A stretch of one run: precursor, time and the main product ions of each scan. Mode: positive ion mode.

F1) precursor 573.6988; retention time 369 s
peaks <- data.frame(mzs = c(207.177, 252.989, 328.264, 355.281, 355.296, 356.288, 356.297, 369.269, 383.316, 384.317, 411.348, 412.350, 458.239, 573.699),
  intensities = c(5, 3, 3, 8, 6, 13, 15, 4, 33, 68, 5, 33, 8, 100))

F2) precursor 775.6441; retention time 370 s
peaks <- data.frame(mzs = c(184.073, 717.589, 775.641),
  intensities = c(25, 100, 12))

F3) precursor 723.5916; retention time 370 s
peaks <- data.frame(mzs = c(516.513, 516.527, 534.526, 540.533, 664.524, 723.596),
  intensities = c(1, 1, 1, 12, 27, 100))

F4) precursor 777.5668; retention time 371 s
peaks <- data.frame(mzs = c(184.073, 680.503, 718.595, 719.594, 739.571, 747.548, 777.568),
  intensities = c(17, 13, 17, 100, 16, 12, 16))

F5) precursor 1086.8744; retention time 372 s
peaks <- data.frame(mzs = c(184.072, 680.489, 717.589, 718.582, 739.570, 740.586, 741.584, 1083.357, 1086.865),
  intensities = c(6, 9, 100, 6, 72, 12, 7, 5, 38))

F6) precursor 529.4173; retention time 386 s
peaks <- data.frame(mzs = c(59.064, 139.121, 255.232, 257.247, 385.335, 413.281, 512.470, 529.421),
  intensities = c(72, 14, 4, 8, 7, 10, 26, 100))

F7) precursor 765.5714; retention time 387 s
peaks <- data.frame(mzs = c(579.535, 580.538),
  intensities = c(27, 100))

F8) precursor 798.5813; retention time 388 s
peaks <- data.frame(mzs = c(149.023, 167.034, 279.158, 391.284, 798.591),
  intensities = c(16, 7, 9, 100, 5))

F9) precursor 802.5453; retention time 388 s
peaks <- data.frame(mzs = c(219.172, 220.178, 223.965, 445.202, 445.220, 463.207, 532.222, 532.240, 532.263, 715.455, 733.465, 785.504, 785.531, 802.545),
  intensities = c(35, 18, 5, 13, 6, 12, 9, 10, 5, 76, 12, 8, 14, 100))

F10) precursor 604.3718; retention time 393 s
peaks <- data.frame(mzs = c(389.152, 427.251, 569.325, 587.336, 604.368),
  intensities = c(6, 100, 20, 10, 10))

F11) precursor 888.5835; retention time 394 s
peaks <- data.frame(mzs = c(59.062, 505.372, 564.433, 741.523, 755.502, 769.559, 825.469, 825.508, 826.464, 828.452, 828.475, 830.488, 870.469, 888.579),
  intensities = c(19, 5, 8, 17, 6, 27, 15, 9, 41, 9, 15, 10, 6, 100))

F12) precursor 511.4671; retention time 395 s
peaks <- data.frame(mzs = c(59.065, 123.117, 237.231, 255.216, 255.234, 257.249, 261.167, 283.260, 429.242, 475.441, 476.457, 493.449, 494.505, 511.467),
  intensities = c(62, 35, 22, 17, 59, 17, 17, 18, 29, 31, 31, 63, 39, 100))

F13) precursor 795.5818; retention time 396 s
peaks <- data.frame(mzs = c(579.534, 778.555, 795.579),
  intensities = c(100, 15, 10))

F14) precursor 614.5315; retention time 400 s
peaks <- data.frame(mzs = c(88.114, 252.987, 281.013, 297.010, 453.398, 521.261, 563.322, 563.347, 579.367, 579.395, 597.390, 597.433, 597.466, 614.538),
  intensities = c(66, 10, 12, 9, 12, 11, 25, 24, 15, 15, 26, 18, 12, 100))

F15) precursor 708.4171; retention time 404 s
peaks <- data.frame(mzs = c(88.113, 327.205, 579.530, 587.929, 593.519, 667.229, 691.376, 708.416),
  intensities = c(18, 4, 7, 1, 1, 3, 2, 100))

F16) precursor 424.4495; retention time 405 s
peaks <- data.frame(mzs = c(133.083, 239.146, 239.158, 277.976, 407.332, 424.452),
  intensities = c(1, 10, 1, 4, 4, 100))

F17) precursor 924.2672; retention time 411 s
peaks <- data.frame(mzs = c(223.067, 281.048, 297.084, 341.027, 355.071, 371.100, 429.090, 445.125, 445.145, 503.102, 519.133, 889.231, 889.259, 924.266),
  intensities = c(3, 6, 3, 5, 24, 25, 18, 15, 5, 9, 7, 10, 3, 100))

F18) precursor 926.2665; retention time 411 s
peaks <- data.frame(mzs = c(341.010, 355.074, 357.076, 371.105, 372.097, 372.109, 373.098, 429.088, 431.085, 446.135, 447.116, 505.100, 891.224, 926.268),
  intensities = c(7, 11, 4, 16, 7, 4, 13, 6, 8, 3, 6, 6, 8, 100))

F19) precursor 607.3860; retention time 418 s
peaks <- data.frame(mzs = c(71.089, 89.064, 133.087, 217.105, 239.148, 240.150, 383.138, 439.208, 495.243, 495.268, 510.403, 551.327, 607.383),
  intensities = c(6, 6, 8, 41, 29, 13, 4, 43, 5, 81, 11, 49, 100))

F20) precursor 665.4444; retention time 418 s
peaks <- data.frame(mzs = c(59.063, 89.063, 117.097, 133.090, 134.094, 177.110, 283.173, 284.180, 309.284, 310.282, 311.293, 441.215, 648.542, 665.442),
  intensities = c(3, 15, 3, 7, 3, 2, 32, 24, 18, 5, 3, 8, 16, 100))

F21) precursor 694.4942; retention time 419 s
peaks <- data.frame(mzs = c(88.113, 407.253, 579.535, 694.493),
  intensities = c(4, 7, 100, 32))

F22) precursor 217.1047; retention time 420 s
peaks <- data.frame(mzs = c(59.061, 98.975, 116.983, 127.073, 133.975, 155.068, 157.019, 158.011, 173.075, 175.986, 176.028, 217.104),
  intensities = c(3, 57, 3, 3, 7, 4, 4, 49, 3, 9, 3, 100))

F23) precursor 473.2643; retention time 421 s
peaks <- data.frame(mzs = c(59.063, 83.064, 410.893, 411.950, 413.263, 473.261),
  intensities = c(27, 2, 5, 10, 57, 100))

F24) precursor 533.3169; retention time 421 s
peaks <- data.frame(mzs = c(144.018, 330.217, 372.238, 383.201, 412.871, 413.257, 419.058, 445.016, 516.358, 533.317),
  intensities = c(2, 3, 7, 3, 3, 5, 2, 1, 3, 100))

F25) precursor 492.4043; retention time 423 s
peaks <- data.frame(mzs = c(102.129, 251.050, 307.109, 325.220, 363.171, 411.100, 419.238, 475.189, 475.295, 475.312, 492.407),
  intensities = c(100, 8, 13, 5, 37, 5, 31, 7, 14, 6, 30))

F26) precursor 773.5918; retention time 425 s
peaks <- data.frame(mzs = c(184.073, 579.534, 601.514, 725.507, 762.601, 773.591),
  intensities = c(17, 4, 8, 16, 100, 12))

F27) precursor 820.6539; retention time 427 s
peaks <- data.frame(mzs = c(184.073, 762.601, 820.654),
  intensities = c(12, 100, 16))

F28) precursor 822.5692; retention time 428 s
peaks <- data.frame(mzs = c(184.073, 601.514, 763.612, 764.602, 784.571, 822.579),
  intensities = c(17, 11, 14, 100, 12, 40))

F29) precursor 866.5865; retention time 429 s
peaks <- data.frame(mzs = c(601.514, 725.495, 725.521, 784.585, 866.583),
  intensities = c(12, 9, 6, 73, 100))

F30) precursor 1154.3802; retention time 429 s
peaks <- data.frame(mzs = c(602.554, 762.601, 763.605, 763.627, 784.575, 784.620, 1123.335, 1154.397),
  intensities = c(5, 82, 11, 25, 47, 17, 20, 100))

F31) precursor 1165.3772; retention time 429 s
peaks <- data.frame(mzs = c(59.063, 534.532, 552.532, 610.589, 611.593, 612.593, 613.560, 613.599, 784.580, 785.595, 1165.381),
  intensities = c(8, 5, 5, 32, 84, 100, 4, 44, 44, 4, 42))

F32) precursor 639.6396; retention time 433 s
peaks <- data.frame(mzs = c(88.113, 264.269, 509.197, 510.188, 534.524, 552.533, 566.252, 622.315, 622.412, 639.640),
  intensities = c(53, 9, 3, 3, 28, 11, 3, 18, 6, 100))

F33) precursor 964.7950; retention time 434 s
peaks <- data.frame(mzs = c(413.266, 574.517, 964.793),
  intensities = c(17, 100, 45))

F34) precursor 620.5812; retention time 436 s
peaks <- data.frame(mzs = c(89.061, 133.086, 177.112, 195.121, 230.247, 239.149, 264.270, 421.361, 435.365, 525.222, 534.524, 552.531, 555.270, 620.581),
  intensities = c(3, 5, 2, 1, 7, 23, 5, 2, 1, 3, 12, 5, 2, 100))

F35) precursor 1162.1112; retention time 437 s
peaks <- data.frame(mzs = c(610.588, 742.529, 1130.280, 1130.762),
  intensities = c(100, 5, 6, 8))

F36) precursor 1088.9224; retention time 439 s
peaks <- data.frame(mzs = c(537.395, 574.516, 1088.919),
  intensities = c(100, 19, 51))

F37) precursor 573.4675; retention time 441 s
peaks <- data.frame(mzs = c(59.063, 155.143, 299.227, 355.286, 356.288, 383.316, 384.319, 411.347, 412.350, 573.470),
  intensities = c(26, 1, 1, 5, 5, 11, 24, 4, 10, 100))

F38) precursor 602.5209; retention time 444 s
peaks <- data.frame(mzs = c(88.113, 441.393, 482.371, 483.372, 602.520),
  intensities = c(83, 7, 4, 9, 100))

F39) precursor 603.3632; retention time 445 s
peaks <- data.frame(mzs = c(88.115, 89.120, 279.123, 335.175, 521.372),
  intensities = c(52, 12, 15, 10, 100))

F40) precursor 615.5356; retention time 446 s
peaks <- data.frame(mzs = c(88.115, 252.983, 269.978, 282.019, 296.035, 297.011, 310.052, 313.041, 454.389, 533.489, 564.349, 580.367, 580.385, 598.381),
  intensities = c(19, 28, 14, 31, 24, 29, 33, 50, 18, 19, 100, 20, 83, 98))

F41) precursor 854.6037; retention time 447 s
peaks <- data.frame(mzs = c(219.173, 784.526, 798.550, 854.604),
  intensities = c(100, 27, 19, 21))

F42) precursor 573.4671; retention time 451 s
peaks <- data.frame(mzs = c(59.063, 155.142, 328.253, 355.284, 356.284, 383.310, 384.321, 411.348, 412.351, 459.285, 459.309, 555.540, 573.470),
  intensities = c(32, 2, 3, 8, 2, 9, 28, 2, 14, 2, 4, 1, 100))

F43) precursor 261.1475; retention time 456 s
peaks <- data.frame(mzs = c(98.976, 99.980, 139.996, 141.004, 158.997, 159.035, 160.001, 160.040, 178.011, 200.026, 201.076, 220.061),
  intensities = c(100, 33, 23, 8, 57, 31, 81, 21, 13, 18, 23, 15))

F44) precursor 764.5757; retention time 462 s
peaks <- data.frame(mzs = c(102.129, 579.533, 764.573),
  intensities = c(20, 17, 100))

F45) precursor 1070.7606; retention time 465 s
peaks <- data.frame(mzs = c(607.394, 663.450, 680.477, 1070.757),
  intensities = c(9, 100, 25, 13))

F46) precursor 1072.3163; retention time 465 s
peaks <- data.frame(mzs = c(281.054, 341.018, 355.068, 371.102, 429.085, 445.123, 503.108, 577.128, 663.457, 664.451, 1012.371, 1037.241, 1037.291, 1072.307),
  intensities = c(3, 3, 13, 13, 6, 10, 9, 3, 7, 10, 2, 12, 2, 100))

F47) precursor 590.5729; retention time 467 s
peaks <- data.frame(mzs = c(89.062, 133.087, 177.114, 195.123, 200.237, 377.329, 588.692, 590.572),
  intensities = c(2, 5, 3, 29, 6, 7, 2, 100))

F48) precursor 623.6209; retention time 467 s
peaks <- data.frame(mzs = c(59.062, 59.069, 88.114, 128.948, 565.553, 623.620),
  intensities = c(8, 2, 11, 1, 9, 100))

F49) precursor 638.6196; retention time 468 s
peaks <- data.frame(mzs = c(59.063, 223.057, 453.114, 453.124, 509.189, 565.231, 603.604, 621.311, 638.613),
  intensities = c(6, 10, 4, 8, 26, 11, 6, 100, 26))

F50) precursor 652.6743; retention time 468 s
peaks <- data.frame(mzs = c(88.117, 133.080, 159.116, 261.097, 262.116, 565.580, 611.438, 617.569, 652.670),
  intensities = c(19, 1, 1, 11, 11, 3, 5, 7, 100))

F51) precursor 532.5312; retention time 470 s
peaks <- data.frame(mzs = c(143.016, 151.097, 329.213, 515.413, 532.531),
  intensities = c(30, 15, 35, 100, 31))

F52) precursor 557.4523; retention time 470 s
peaks <- data.frame(mzs = c(59.064, 167.154, 557.453),
  intensities = c(38, 4, 100))

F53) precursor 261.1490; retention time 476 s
peaks <- data.frame(mzs = c(54.990, 71.955, 98.975, 98.991, 99.979, 140.001, 141.009, 158.996, 159.996, 160.036, 177.043, 200.057, 220.062, 261.147),
  intensities = c(13, 11, 100, 14, 37, 24, 14, 52, 26, 16, 14, 11, 13, 10))

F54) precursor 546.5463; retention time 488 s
peaks <- data.frame(mzs = c(89.058, 151.096, 328.259, 355.286, 356.289, 357.291, 383.320, 384.314, 384.337, 385.251, 385.322, 385.349, 529.376, 546.545),
  intensities = c(10, 19, 9, 37, 77, 100, 19, 39, 10, 17, 79, 12, 26, 82))

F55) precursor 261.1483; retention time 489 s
peaks <- data.frame(mzs = c(98.976, 99.978, 116.982, 140.002, 141.007, 158.997, 159.013, 159.035, 159.999, 160.034, 201.028, 201.044, 201.070, 201.097),
  intensities = c(100, 18, 8, 17, 20, 32, 7, 13, 16, 11, 11, 12, 10, 7))

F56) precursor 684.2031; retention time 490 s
peaks <- data.frame(mzs = c(207.032, 221.084, 225.047, 267.000, 281.052, 295.108, 341.019, 355.069, 359.026, 400.981, 429.089, 474.999, 684.202),
  intensities = c(1, 5, 1, 1, 3, 1, 15, 11, 2, 2, 25, 1, 100))

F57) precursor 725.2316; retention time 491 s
peaks <- data.frame(mzs = c(59.063, 335.128, 341.410, 514.935, 516.871, 534.890, 558.810, 560.909, 578.798, 586.849, 620.888, 662.918, 725.227),
  intensities = c(29, 19, 1, 6, 3, 5, 2, 3, 6, 15, 2, 3, 100))

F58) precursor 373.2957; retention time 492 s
peaks <- data.frame(mzs = c(59.061, 98.977, 201.152, 229.180, 263.230, 270.969, 271.937, 355.278, 356.120, 373.293),
  intensities = c(16, 6, 11, 9, 5, 13, 100, 22, 49, 55))

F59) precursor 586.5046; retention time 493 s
peaks <- data.frame(mzs = c(88.083, 88.113, 133.083, 177.111, 221.144, 383.302, 397.298, 413.289, 425.355, 425.368, 551.510, 553.452, 569.417, 586.512),
  intensities = c(6, 52, 6, 4, 4, 12, 13, 3, 15, 27, 21, 8, 5, 100))

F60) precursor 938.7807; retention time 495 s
peaks <- data.frame(mzs = c(149.023, 279.158, 391.284, 419.353, 475.413, 531.478, 548.504, 938.780),
  intensities = c(11, 8, 100, 18, 33, 5, 52, 22))

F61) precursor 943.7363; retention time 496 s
peaks <- data.frame(mzs = c(413.267, 553.458, 943.736),
  intensities = c(100, 30, 43))

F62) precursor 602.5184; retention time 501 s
peaks <- data.frame(mzs = c(88.113, 195.122, 212.112, 212.151, 385.323, 411.327, 413.347, 440.368, 441.387, 602.516),
  intensities = c(66, 3, 3, 5, 5, 3, 6, 4, 6, 100))

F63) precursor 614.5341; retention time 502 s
peaks <- data.frame(mzs = c(88.113, 281.013, 313.275, 327.290, 341.306, 579.376, 579.535, 597.544),
  intensities = c(19, 4, 21, 67, 22, 6, 100, 11))

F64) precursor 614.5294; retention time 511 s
peaks <- data.frame(mzs = c(88.113, 313.273, 341.305, 579.379, 579.533, 597.546, 614.529),
  intensities = c(9, 13, 14, 4, 100, 5, 45))

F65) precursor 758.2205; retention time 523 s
peaks <- data.frame(mzs = c(147.065, 221.084, 281.051, 299.060, 326.966, 341.018, 355.071, 359.029, 415.036, 429.087, 453.526, 503.106, 613.893, 758.221),
  intensities = c(1, 3, 13, 2, 1, 6, 5, 1, 5, 8, 2, 12, 1, 100))

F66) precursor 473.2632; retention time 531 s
peaks <- data.frame(mzs = c(59.063, 83.060, 413.267, 414.269, 473.264),
  intensities = c(27, 2, 39, 4, 100))

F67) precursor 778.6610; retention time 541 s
peaks <- data.frame(mzs = c(221.048, 237.042, 473.329, 479.303, 491.338, 710.383, 725.607, 731.588, 743.619, 760.648, 761.629, 778.657),
  intensities = c(11, 9, 16, 5, 18, 22, 6, 4, 100, 5, 28, 86))

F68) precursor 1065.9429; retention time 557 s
peaks <- data.frame(mzs = c(149.023, 279.159, 360.352, 391.284, 408.311, 640.628, 675.665, 1065.941),
  intensities = c(10, 7, 4, 100, 4, 69, 26, 23))

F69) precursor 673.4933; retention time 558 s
peaks <- data.frame(mzs = c(358.344, 638.587, 638.615, 664.665),
  intensities = c(16, 5, 100, 10))

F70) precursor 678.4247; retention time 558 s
peaks <- data.frame(mzs = c(360.354, 361.355, 362.360, 363.361, 641.632, 642.636, 643.281, 643.638),
  intensities = c(10, 16, 13, 4, 22, 89, 4, 100))

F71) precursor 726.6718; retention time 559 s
peaks <- data.frame(mzs = c(69.046, 228.267, 336.131, 336.319, 413.278, 639.554, 685.431, 685.459, 709.578, 726.662),
  intensities = c(57, 4, 5, 8, 5, 3, 3, 7, 13, 100))

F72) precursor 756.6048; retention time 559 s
peaks <- data.frame(mzs = c(337.242, 355.253, 365.129, 397.290, 696.582, 697.597, 756.605),
  intensities = c(16, 5, 2, 2, 40, 2, 100))

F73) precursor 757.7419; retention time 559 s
peaks <- data.frame(mzs = c(100.113, 337.241, 338.244, 355.250, 356.253, 397.287, 413.266, 696.600, 697.088, 697.590, 715.603, 755.207, 757.739),
  intensities = c(22, 31, 18, 13, 11, 8, 4, 6, 5, 100, 13, 5, 71))

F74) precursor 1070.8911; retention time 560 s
peaks <- data.frame(mzs = c(413.266, 680.620, 1070.895),
  intensities = c(93, 100, 99))

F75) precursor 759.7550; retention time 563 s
peaks <- data.frame(mzs = c(59.063, 102.128, 337.249, 369.291, 413.275, 414.280, 696.587, 699.561, 759.753),
  intensities = c(5, 73, 3, 4, 4, 5, 9, 4, 100))

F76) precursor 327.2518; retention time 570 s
peaks <- data.frame(mzs = c(57.073, 67.059, 88.111, 98.986, 127.113, 152.063, 153.071, 215.027, 224.981, 228.094, 233.034, 251.042, 266.988, 327.253),
  intensities = c(11, 2, 2, 3, 13, 3, 3, 8, 6, 8, 5, 5, 27, 100))

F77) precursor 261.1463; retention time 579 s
peaks <- data.frame(mzs = c(98.975, 99.979, 116.987, 140.002, 140.964, 141.002, 158.993, 159.034, 160.001, 160.035, 200.970, 201.025, 201.066, 201.095),
  intensities = c(100, 24, 14, 18, 7, 35, 18, 28, 34, 27, 17, 11, 29, 7))

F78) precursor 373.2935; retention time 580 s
peaks <- data.frame(mzs = c(59.063, 88.113, 104.988, 201.144, 253.074, 263.008, 270.967, 271.940, 289.952, 312.940, 312.951, 355.273, 355.288, 356.114),
  intensities = c(9, 7, 14, 14, 8, 19, 9, 100, 40, 30, 12, 8, 10, 29))

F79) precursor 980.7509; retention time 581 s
peaks <- data.frame(mzs = c(291.232, 655.493, 963.729, 980.749),
  intensities = c(8, 12, 100, 25))

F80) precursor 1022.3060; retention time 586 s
peaks <- data.frame(mzs = c(59.063, 59.092, 838.710, 882.378, 1022.310),
  intensities = c(5, 1, 4, 2, 100))

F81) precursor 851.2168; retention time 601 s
peaks <- data.frame(mzs = c(295.063, 546.753, 546.777, 547.768, 548.766, 548.797, 549.777, 610.871, 611.879, 612.874, 815.657, 817.634, 833.666, 851.226),
  intensities = c(9, 6, 12, 16, 8, 6, 20, 21, 11, 7, 33, 11, 6, 100))

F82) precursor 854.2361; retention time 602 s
peaks <- data.frame(mzs = c(548.783, 549.781, 550.777, 612.900, 613.887, 794.255, 854.235),
  intensities = c(7, 59, 8, 5, 23, 3, 100))

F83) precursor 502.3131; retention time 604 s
peaks <- data.frame(mzs = c(88.113, 127.111, 313.198, 313.236, 327.253, 341.232, 341.267, 355.284, 359.198, 369.264, 383.321, 467.407, 485.342, 502.318),
  intensities = c(52, 7, 8, 15, 44, 55, 32, 25, 8, 6, 5, 24, 15, 100))

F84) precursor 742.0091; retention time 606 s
peaks <- data.frame(mzs = c(467.411, 524.485, 576.845, 577.852, 659.929, 679.829, 742.007),
  intensities = c(1, 1, 1, 24, 11, 1, 100))

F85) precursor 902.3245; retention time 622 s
peaks <- data.frame(mzs = c(596.856, 597.862, 598.866, 613.891, 902.323),
  intensities = c(4, 54, 4, 28, 100))

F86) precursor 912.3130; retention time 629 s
peaks <- data.frame(mzs = c(606.849, 607.855, 608.860, 609.866, 610.871, 611.879, 612.884, 613.891, 912.315),
  intensities = c(2, 24, 29, 25, 19, 14, 8, 4, 100))

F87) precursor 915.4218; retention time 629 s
peaks <- data.frame(mzs = c(609.865, 610.872, 611.879, 612.885, 613.892, 614.896),
  intensities = c(14, 95, 100, 73, 32, 5))

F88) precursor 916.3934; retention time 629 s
peaks <- data.frame(mzs = c(610.873, 611.878, 612.884, 613.891, 614.894, 913.395),
  intensities = c(20, 100, 95, 57, 9, 5))

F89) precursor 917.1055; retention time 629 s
peaks <- data.frame(mzs = c(611.880, 612.886, 613.893, 614.894),
  intensities = c(21, 100, 65, 7))

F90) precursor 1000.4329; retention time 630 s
peaks <- data.frame(mzs = c(100.115, 102.128, 613.871, 614.904, 918.279, 918.324, 982.301, 997.291, 1000.431),
  intensities = c(1, 14, 1, 3, 6, 1, 1, 1, 100))

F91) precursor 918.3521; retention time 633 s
peaks <- data.frame(mzs = c(612.886, 613.891, 614.898, 918.350),
  intensities = c(15, 79, 15, 100))

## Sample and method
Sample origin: Homo sapiens
Method: positive mode
Material: vitreous body
Clinical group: epiretinal membrane
Data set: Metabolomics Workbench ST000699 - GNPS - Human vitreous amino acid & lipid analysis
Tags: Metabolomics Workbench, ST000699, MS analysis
